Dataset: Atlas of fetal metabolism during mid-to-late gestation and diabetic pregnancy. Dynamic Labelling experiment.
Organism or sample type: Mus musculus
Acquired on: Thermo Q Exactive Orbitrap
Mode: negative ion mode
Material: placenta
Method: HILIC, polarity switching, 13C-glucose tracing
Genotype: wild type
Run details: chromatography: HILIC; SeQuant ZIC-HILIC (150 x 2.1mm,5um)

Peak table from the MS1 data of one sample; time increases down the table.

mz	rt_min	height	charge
179.0338	3.39	3.3e4	-
223.0749	3.39	2.5e4	-
251.0777	3.39	2.3e4	-
131.0339	3.39	1.5e4	-
186.0397	3.39	1.4e4	-
441.8707	3.39	1.0e4	-
184.9369	3.39	9.9e3	-
160.0602	3.44	1.9e5	1
163.0703	3.44	7.4e4	-
90.0175	3.44	4.8e4	-
200.0013	3.44	3.8e4	-
136.0060	3.44	3.3e4	-
292.1296	3.44	3.3e4	-
163.0170	3.44	2.8e4	-
225.0871	3.44	2.3e4	-
302.0655	3.44	2.1e4	-
204.0325	3.44	2.0e4	-
221.0920	3.44	1.9e4	-
379.9079	3.44	1.8e4	-
114.0547	3.44	1.7e4	-
224.0667	3.44	1.7e4	-
236.0922	3.44	1.1e4	-
260.9284	3.44	1.0e4	-
462.8532	3.44	9.8e3	-
87.0074	3.50	2.1e5	1
208.0275	3.50	9.4e4	-
143.0449	3.50	5.6e4	-
215.0663	3.50	5.6e4	-
111.0550	3.50	4.1e4	-
362.9981	3.50	3.9e4	-
195.0321	3.50	3.7e4	-
211.0149	3.50	3.7e4	-
400.1206	3.50	3.2e4	-
399.0569	3.50	3.1e4	-
171.0762	3.50	3.0e4	-
214.0347	3.50	2.8e4	-
321.0800	3.50	2.7e4	-
215.1026	3.50	2.3e4	-
392.0674	3.50	2.2e4	-
257.0770	3.50	1.8e4	-
122.0234	3.50	1.7e4	-
439.8746	3.50	1.5e4	-
297.1524	3.50	1.4e4	-
378.0765	3.50	1.4e4	-
273.8826	3.50	1.3e4	-
391.0340	3.50	1.3e4	-
237.0541	3.50	1.3e4	-
266.0887	3.50	1.2e4	-
254.0795	3.50	1.2e4	-
436.0375	3.50	9.3e3	-
132.0111	3.55	1.8e5	-
322.0762	3.55	1.1e5	-
400.0531	3.55	1.1e5	1
244.1294	3.55	8.0e4	-
146.0809	3.55	6.3e4	-
185.0113	3.55	5.0e4	-
309.1119	3.55	4.3e4	-
429.1898	3.55	3.9e4	-
380.9044	3.55	3.1e4	-
437.2129	3.55	1.9e4	-
407.1458	3.55	1.8e4	-
207.1380	3.55	1.4e4	-
241.9640	3.55	1.2e4	-
414.0124	3.55	1.1e4	-
219.0867	3.55	1.1e4	-
240.0844	3.61	7.9e4	-
197.9568	3.61	4.6e4	-
188.0552	3.61	3.1e4	-
144.0289	3.61	3.1e4	-
221.0292	3.61	2.6e4	-
262.0664	3.61	2.0e4	-
121.0645	3.61	1.5e4	-
100.0026	3.61	1.5e4	-
484.8781	3.61	9.3e3	-
180.0324	3.66	8.8e4	-
180.0402	3.66	7.1e4	-
202.0710	3.66	4.6e4	-
173.0919	3.66	4.1e4	-
440.8711	3.66	3.0e4	-
165.0545	3.66	2.5e4	-
194.0482	3.66	1.8e4	-
215.1278	3.66	1.5e4	-
218.1111	3.66	1.3e4	-
154.0498	3.66	1.1e4	-
123.0074	3.66	9.6e3	-
198.9532	3.72	1.8e5	-
88.0390	3.72	1.3e5	-
161.0078	3.72	1.1e5	-
379.0144	3.72	5.1e4	-
164.9825	3.72	2.3e4	-
199.9530	3.72	2.3e4	-
242.9603	3.72	2.1e4	-
235.0750	3.72	2.1e4	-
370.9536	3.72	2.0e4	-
273.0759	3.72	1.7e4	-
355.0263	3.72	1.6e4	-
94.9761	3.72	1.1e4	-
163.9864	3.72	1.0e4	-
356.0284	3.77	6.4e4	-
175.0606	3.77	2.0e4	-
77.9682	3.77	1.6e4	-
93.9711	3.77	1.4e4	-
336.3265	3.77	1.2e4	-
240.8700	3.77	1.2e4	-
603.1180	3.77	1.1e4	-
146.0445	3.82	2.1e5	1
79.9555	3.82	1.3e5	-
187.9986	3.82	1.1e5	-
193.0810	3.82	9.7e4	-
377.1048	3.82	4.4e4	-
167.0162	3.82	4.2e4	-
149.0547	3.82	3.9e4	-
144.0652	3.82	3.3e4	-
106.9795	3.82	3.2e4	-
170.0193	3.82	2.4e4	-
355.0605	3.82	2.0e4	-
210.0797	3.82	1.6e4	-
256.0854	3.82	1.4e4	-
95.0237	3.82	1.2e4	-
166.0243	3.88	5.4e4	-
251.0777	3.88	3.7e4	-
258.0612	3.88	2.4e4	-
219.9389	3.88	2.0e4	-
261.0543	3.88	1.9e4	-
197.0557	3.88	1.4e4	-
344.1452	3.88	1.4e4	-
169.0603	3.88	1.3e4	-
94.9824	3.88	1.1e4	-
84.9498	3.93	1.6e5	-
164.0567	3.93	6.3e4	-
210.0431	3.93	3.6e4	-
216.0868	3.93	3.3e4	-
392.1373	3.93	2.6e4	-
173.0808	3.93	2.4e4	-
282.1340	3.93	2.4e4	-
181.0607	3.93	1.6e4	-
153.0657	3.93	1.1e4	-
135.0438	3.98	9.4e4	-
163.0387	3.98	8.1e4	-
253.1299	3.98	7.5e4	-
199.0374	3.98	6.9e4	-
185.0556	3.98	4.5e4	-
231.0435	3.98	3.7e4	-
332.1438	3.98	3.1e4	-
203.0314	3.98	2.7e4	-
235.0713	3.98	2.4e4	-
206.0811	3.98	2.4e4	-
116.0703	3.98	1.9e4	-
200.9500	3.98	1.4e4	-
224.0222	4.03	1.8e5	-
156.1016	4.03	1.6e5	-
203.1026	4.03	1.2e5	-
326.1236	4.03	7.4e4	-
74.0229	4.03	6.0e4	-
126.9037	4.03	5.9e4	-
375.1584	4.03	5.4e4	-
425.0121	4.03	5.0e4	-
296.0994	4.03	4.3e4	-
190.0167	4.03	3.3e4	-
124.0059	4.03	3.0e4	-
110.0346	4.03	2.6e4	-
119.0489	4.03	2.6e4	-
408.1400	4.09	1.1e5	-
338.0360	4.09	9.1e4	-
150.0216	4.09	7.5e4	-
351.1317	4.09	5.7e4	-
265.0436	4.09	4.9e4	-
454.1488	4.09	4.5e4	-
110.0233	4.09	4.4e4	-
327.0841	4.09	4.2e4	-
204.0627	4.09	3.7e4	-
200.0554	4.09	3.7e4	-
316.1755	4.09	3.4e4	-
199.0712	4.09	3.2e4	-
169.0521	4.09	1.3e4	-
258.9203	4.14	2.3e5	-
166.0067	4.14	2.1e5	-
245.0770	4.14	1.6e5	-
336.8975	4.14	1.1e5	1
298.1594	4.14	9.5e4	-
341.0783	4.14	7.8e4	-
239.0334	4.14	7.4e4	-
263.0224	4.14	3.1e4	-
123.0009	4.14	3.1e4	-
387.9968	4.14	2.9e4	-
420.1685	4.14	2.4e4	-
396.8639	4.14	2.0e4	-
292.1911	4.14	1.8e4	-
292.1394	4.19	2.3e5	1
253.0757	4.19	1.4e5	-
194.0017	4.19	1.1e5	-
172.0965	4.19	1.0e5	-
198.1124	4.19	8.1e4	-
258.0782	4.19	6.0e4	-
114.9349	4.19	6.0e4	-
248.0532	4.19	5.6e4	-
281.0538	4.19	5.2e4	-
174.1034	4.19	4.7e4	-
152.0340	4.19	4.5e4	-
248.1495	4.19	4.0e4	-
